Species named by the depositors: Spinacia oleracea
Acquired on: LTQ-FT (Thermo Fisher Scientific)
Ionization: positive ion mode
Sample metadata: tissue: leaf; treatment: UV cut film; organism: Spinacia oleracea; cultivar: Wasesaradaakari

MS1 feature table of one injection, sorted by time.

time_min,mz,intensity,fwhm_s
20.46,501.234,8.8e3,8
20.49,755.298,1.4e4,8
20.49,1140.659,9.9e3,48
20.49,266.233,9.6e3,63
20.49,951.806,8.8e3,6
20.52,538.287,1.8e4,12
20.52,536.228,1.6e4,14
20.52,521.260,1.4e4,8
20.52,308.001,1.2e4,22
20.55,350.117,2.4e4,23
20.55,309.998,1.1e4,14
20.55,506.217,9.8e3,10
20.58,789.785,1.6e4,14
20.58,552.858,1.6e4,14
20.58,394.900,1.5e4,13
20.58,541.282,1.4e4,21
20.58,368.575,1.0e4,41
20.62,874.372,8.3e3,8
20.65,339.093,1.7e4,8
20.65,679.282,1.4e4,10
20.65,471.135,1.3e4,10
20.65,661.272,1.2e4,8
20.72,350.117,2.3e4,20
20.75,789.807,2.6e4,16
20.75,552.871,2.4e4,16
20.75,269.139,2.2e4,8
20.75,1105.715,2.0e4,16
20.75,236.184,1.9e4,16
20.75,394.911,1.8e4,20
20.75,1382.127,1.8e4,12
20.75,519.245,1.8e4,6
20.75,921.436,1.7e4,16
20.75,502.612,1.7e4,20
20.75,460.728,1.7e4,18
20.75,368.584,1.4e4,16
20.75,536.271,1.2e4,10
20.75,387.202,1.1e4,8
20.75,610.213,1.0e4,74
20.75,345.549,9.0e3,24
20.75,491.213,8.3e3,6
20.78,267.745,2.8e4,8
20.78,267.741,2.0e4,8
20.78,394.908,1.7e4,18
20.78,425.285,1.6e4,14
20.78,825.209,1.3e4,8
20.78,368.580,1.2e4,22
20.78,1212.032,1.2e4,8
20.78,1411.505,1.2e4,8
20.78,786.285,1.2e4,8
20.78,820.255,9.4e3,8
20.78,309.998,8.9e3,16
20.78,345.545,8.7e3,20
20.82,691.064,2.7e4,10
20.82,614.281,2.4e4,10
20.82,552.854,2.1e4,16
20.82,789.782,1.9e4,20
20.82,502.595,1.5e4,16
20.82,460.713,1.5e4,18
20.82,394.899,1.3e4,16
20.82,425.274,1.3e4,16
20.85,657.149,2.7e4,8
20.85,754.257,2.1e4,8
20.85,857.273,1.7e4,10
20.88,691.101,1.9e4,12
20.88,614.314,1.7e4,16
20.88,789.828,1.6e4,16
20.91,642.241,1.9e4,10
20.91,921.416,1.5e4,28
20.91,537.209,1.2e4,12
20.95,236.184,2.2e4,12
20.95,394.903,1.4e4,30
20.95,502.601,1.3e4,30
20.95,425.280,1.3e4,39
20.95,1124.687,1.3e4,29
20.98,1141.328,2.8e4,8
20.98,266.233,9.2e3,43
21.01,685.162,2.7e4,10
21.01,1105.401,1.9e4,8
21.01,983.063,9.8e3,17
21.05,691.096,2.3e4,12
21.05,614.310,2.2e4,8
21.05,789.824,1.8e4,10
21.05,981.687,1.4e4,15
21.05,1042.798,1.4e4,8
21.05,502.621,1.3e4,14
21.05,1105.738,1.2e4,20
21.05,394.917,1.2e4,16
21.05,460.735,8.7e3,12
21.08,1122.290,2.9e4,12
21.08,924.534,2.8e4,10
21.08,981.998,2.7e4,8
21.08,981.815,2.6e4,10
21.08,1121.928,2.5e4,12
21.08,614.301,2.4e4,12
21.08,1047.135,2.4e4,15
21.08,552.873,2.0e4,12
21.08,591.172,2.0e4,10
21.08,1120.733,1.6e4,23
21.08,873.057,1.4e4,13
21.08,502.612,1.4e4,10
